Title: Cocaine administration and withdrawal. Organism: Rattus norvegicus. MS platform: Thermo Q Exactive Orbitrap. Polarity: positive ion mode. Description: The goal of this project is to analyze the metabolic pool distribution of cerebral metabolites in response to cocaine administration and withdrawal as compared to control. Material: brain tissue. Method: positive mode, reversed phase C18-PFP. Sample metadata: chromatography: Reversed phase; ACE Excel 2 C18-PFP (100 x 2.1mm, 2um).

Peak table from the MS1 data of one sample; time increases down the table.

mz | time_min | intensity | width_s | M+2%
168.4 | 1.36 | 7.3e4 | 7 | -
221.0 | 1.36 | 6.2e4 | 3 | -
255.3 | 1.36 | 5.2e4 | 2 | -
338.9 | 1.36 | 3.0e4 | 2 | -
100.2 | 1.36 | 3.0e4 | 18 | -
256.1 | 1.36 | 2.7e4 | 3 | -
510.2 | 1.36 | 2.6e4 | 2 | -
383.1 | 1.37 | 1.1e5 | 2 | -
180.2 | 1.37 | 7.9e4 | 5 | -
293.6 | 1.37 | 5.1e4 | 2 | -
369.8 | 1.37 | 4.0e4 | 2 | -
141.2 | 1.37 | 4.0e4 | 3 | -
408.1 | 1.37 | 3.1e4 | 2 | -
382.0 | 1.37 | 3.1e4 | 2 | -
530.2 | 1.37 | 2.9e4 | 1 | -
549.1 | 1.37 | 2.6e4 | 2 | -
258.1 | 1.38 | 8.8e4 | 2 | -
150.3 | 1.38 | 7.9e4 | 3 | -
353.6 | 1.38 | 7.9e4 | 3 | -
322.7 | 1.38 | 5.8e4 | 2 | -
95.5 | 1.38 | 5.5e4 | 10 | -
483.2 | 1.38 | 4.7e4 | 2 | -
226.2 | 1.38 | 4.6e4 | 3 | -
101.2 | 1.38 | 4.2e4 | 5 | -
236.1 | 1.38 | 3.9e4 | 3 | -
311.1 | 1.38 | 5.2e4 | 3 | -
218.1 | 1.38 | 4.7e4 | 3 | -
159.1 | 1.38 | 2.6e4 | 7 | -
357.1 | 1.39 | 9.0e4 | 2 | -
260.2 | 1.39 | 7.5e4 | 2 | -
444.0 | 1.39 | 3.1e4 | 3 | -
289.2 | 1.39 | 2.6e4 | 2 | -
230.2 | 1.40 | 8.8e4 | 2 | -
210.0 | 1.40 | 3.6e4 | 7 | -
333.1 | 1.40 | 2.9e4 | 4 | -
411.3 | 1.40 | 2.7e4 | 3 | -
430.2 | 1.41 | 4.0e4 | 2 | -
194.2 | 1.41 | 3.4e4 | 8 | -
397.2 | 1.41 | 2.6e4 | 3 | -
259.2 | 1.41 | 6.1e4 | 2 | -
280.1 | 1.41 | 5.2e4 | 5 | -
208.1 | 1.41 | 4.8e4 | 3 | -
360.0 | 1.42 | 3.4e4 | 3 | -
219.2 | 1.42 | 3.1e4 | 3 | -
247.2 | 1.42 | 3.0e4 | 2 | -
210.9 | 1.43 | 5.7e4 | 2 | -
176.2 | 1.43 | 4.1e4 | 3 | -
343.0 | 1.43 | 3.5e4 | 2 | -
420.1 | 1.43 | 2.6e4 | 1 | -
253.0 | 1.43 | 7.7e4 | 4 | -
275.5 | 1.43 | 5.0e4 | 1 | -
346.1 | 1.43 | 3.7e4 | 3 | -
359.5 | 1.43 | 3.1e4 | 3 | -
935.4 | 1.43 | 3.0e4 | 2 | -
251.1 | 1.43 | 2.9e4 | 7 | -
341.7 | 1.44 | 8.3e4 | 3 | -
224.0 | 1.44 | 7.0e4 | 3 | -
511.9 | 1.44 | 6.8e4 | 3 | -
293.9 | 1.44 | 4.2e4 | 3 | -
519.1 | 1.44 | 3.2e4 | 2 | 16
446.1 | 1.44 | 2.9e4 | 2 | -
406.8 | 1.45 | 7.9e4 | 4 | -
299.9 | 1.45 | 7.8e4 | 3 | -
423.9 | 1.45 | 7.5e4 | 3 | -
192.0 | 1.45 | 7.0e4 | 3 | -
943.7 | 1.45 | 5.5e4 | 2 | -
288.2 | 1.45 | 4.3e4 | 2 | -
700.1 | 1.45 | 4.2e4 | 2 | -
237.2 | 1.45 | 4.0e4 | 2 | -
334.0 | 1.45 | 4.8e4 | 2 | -
245.0 | 1.45 | 4.3e4 | 3 | -
203.1 | 1.45 | 4.0e4 | 2 | -
365.3 | 1.45 | 3.7e4 | 2 | -
299.3 | 1.45 | 3.1e4 | 3 | -
486.9 | 1.46 | 7.2e4 | 2 | -
414.4 | 1.47 | 2.6e4 | 2 | -
566.8 | 1.48 | 6.0e4 | 2 | 19
819.3 | 1.48 | 9.4e4 | 2 | -
819.7 | 1.48 | 5.8e4 | 3 | -
176.2 | 1.48 | 5.0e4 | 1 | -
328.9 | 1.48 | 3.3e4 | 2 | -
804.4 | 1.49 | 8.8e4 | 2 | -
138.2 | 1.49 | 8.6e4 | 2 | -
431.0 | 1.49 | 7.6e4 | 2 | 15
302.9 | 1.49 | 5.6e4 | 2 | -
83.0 | 1.49 | 3.6e4 | 4 | -
938.1 | 1.49 | 3.5e4 | 2 | -
668.3 | 1.49 | 3.2e4 | 3 | -
89.2 | 1.49 | 1.1e5 | 2 | -
194.9 | 1.49 | 9.4e4 | 3 | -
564.6 | 1.49 | 9.0e4 | 2 | -
226.8 | 1.49 | 4.8e4 | 1 | -
667.1 | 1.49 | 3.7e4 | 1 | -
935.8 | 1.49 | 3.1e4 | 2 | -
561.8 | 1.50 | 3.9e4 | 2 | -
418.0 | 1.50 | 2.7e4 | 2 | -
86.3 | 1.51 | 1.0e5 | 3 | -
262.0 | 1.51 | 8.8e4 | 2 | -
297.0 | 1.51 | 4.3e4 | 3 | -
375.1 | 1.52 | 7.8e4 | 3 | -
192.0 | 1.52 | 7.5e4 | 2 | -
95.8 | 1.52 | 7.1e4 | 3 | -
224.1 | 1.52 | 4.8e4 | 13 | -
379.9 | 1.52 | 8.1e4 | 2 | -
255.6 | 1.52 | 6.5e4 | 2 | -
553.7 | 1.52 | 6.0e4 | 2 | -
257.2 | 1.52 | 5.8e4 | 2 | -
397.3 | 1.52 | 4.8e4 | 2 | -
299.9 | 1.52 | 4.1e4 | 3 | -
510.1 | 1.52 | 2.7e4 | 2 | -
541.6 | 1.53 | 4.1e4 | 2 | -
248.9 | 1.53 | 4.1e4 | 2 | -
276.1 | 1.53 | 2.7e4 | 2 | -
379.4 | 1.54 | 8.3e4 | 2 | -
405.5 | 1.54 | 6.6e4 | 2 | -
146.2 | 1.54 | 5.6e4 | 2 | -
540.2 | 1.54 | 3.5e4 | 2 | -
415.3 | 1.54 | 3.3e4 | 4 | -
568.4 | 1.54 | 3.2e4 | 2 | -
467.3 | 1.54 | 3.6e4 | 3 | -
281.2 | 1.54 | 3.0e4 | 3 | -
467.7 | 1.55 | 7.7e4 | 1 | -
340.2 | 1.55 | 7.3e4 | 2 | 25
140.2 | 1.55 | 4.8e4 | 2 | -
429.6 | 1.55 | 4.5e4 | 2 | -
572.5 | 1.55 | 4.0e4 | 2 | -
316.9 | 1.55 | 3.6e4 | 2 | -
324.9 | 1.55 | 3.6e4 | 3 | -
252.2 | 1.55 | 2.9e4 | 2 | -
253.0 | 1.56 | 8.1e4 | 2 | -
283.9 | 1.56 | 7.2e4 | 2 | -
318.1 | 1.56 | 2.8e4 | 2 | -
456.0 | 1.56 | 9.8e4 | 5 | -
271.2 | 1.56 | 5.2e4 | 2 | -
237.1 | 1.56 | 4.8e4 | 2 | -
239.1 | 1.57 | 1.1e5 | 2 | -
243.3 | 1.58 | 7.2e4 | 2 | -
398.3 | 1.58 | 5.7e4 | 2 | -
485.4 | 1.58 | 4.7e4 | 2 | 22
417.3 | 1.58 | 4.4e4 | 2 | -
233.1 | 1.58 | 3.1e4 | 3 | -
189.1 | 1.58 | 2.6e4 | 6 | -
194.2 | 1.58 | 6.9e4 | 4 | -
226.2 | 1.58 | 5.2e4 | 2 | -
488.9 | 1.58 | 4.2e4 | 2 | 11
162.1 | 1.58 | 4.1e4 | 11 | -
597.1 | 1.58 | 4.1e4 | 2 | -
190.1 | 1.58 | 3.2e4 | 4 | -
586.3 | 1.58 | 2.7e4 | 2 | -
466.9 | 1.59 | 3.3e4 | 2 | -
221.1 | 1.60 | 3.2e4 | 3 | -
393.1 | 1.61 | 3.9e4 | 2 | -
153.2 | 1.62 | 5.9e4 | 21 | -
455.3 | 1.62 | 4.5e4 | 2 | -
269.0 | 1.62 | 4.2e4 | 2 | -
339.2 | 1.62 | 3.7e4 | 2 | -
259.1 | 1.62 | 3.0e4 | 2 | -
569.2 | 1.62 | 2.8e4 | 2 | -
389.1 | 1.62 | 2.8e4 | 3 | -
227.9 | 1.62 | 6.5e4 | 2 | -
227.1 | 1.62 | 5.4e4 | 2 | -
234.1 | 1.62 | 4.5e4 | 6 | -
80.3 | 1.62 | 2.8e4 | 19 | -
214.1 | 1.64 | 3.2e4 | 2 | -
215.0 | 1.64 | 3.0e4 | 5 | -
522.4 | 1.64 | 3.0e4 | 2 | -
302.2 | 1.65 | 3.4e4 | 2 | -
298.1 | 1.65 | 3.2e4 | 2 | -
360.1 | 1.65 | 2.6e4 | 3 | -
315.2 | 1.66 | 1.0e5 | 2 | 12
253.2 | 1.66 | 5.5e4 | 2 | -
293.1 | 1.66 | 3.6e4 | 4 | -
319.3 | 1.66 | 2.8e4 | 6 | -
412.0 | 1.67 | 5.4e4 | 2 | -
481.7 | 1.67 | 4.6e4 | 2 | 14
392.7 | 1.67 | 2.9e4 | 2 | -
226.1 | 1.68 | 3.2e4 | 3 | -
241.0 | 1.68 | 2.7e4 | 3 | -
563.8 | 1.68 | 5.9e4 | 3 | -
217.1 | 1.68 | 4.8e4 | 11 | -
339.0 | 1.68 | 4.0e4 | 3 | -
348.1 | 1.69 | 9.6e4 | 6 | -
564.1 | 1.69 | 8.6e4 | 3 | -
185.3 | 1.69 | 8.4e4 | 10 | -
100.2 | 1.69 | 7.6e4 | 2 | -
366.2 | 1.70 | 1.0e5 | 2 | 13
150.1 | 1.70 | 5.2e4 | 4 | -
413.2 | 1.70 | 4.8e4 | 3 | -
94.3 | 1.71 | 2.8e4 | 20 | -
269.0 | 1.72 | 6.3e4 | 2 | -
485.4 | 1.72 | 3.5e4 | 2 | -
416.0 | 1.72 | 3.4e4 | 3 | -
574.2 | 1.72 | 3.3e4 | 2 | -
192.2 | 1.72 | 3.2e4 | 2 | -
297.3 | 1.72 | 2.8e4 | 3 | -
411.2 | 1.73 | 5.5e4 | 4 | -
292.3 | 1.73 | 3.7e4 | 3 | -
384.6 | 1.73 | 2.6e4 | 2 | -
223.2 | 1.73 | 7.3e4 | 2 | -
283.0 | 1.75 | 8.0e4 | 2 | -
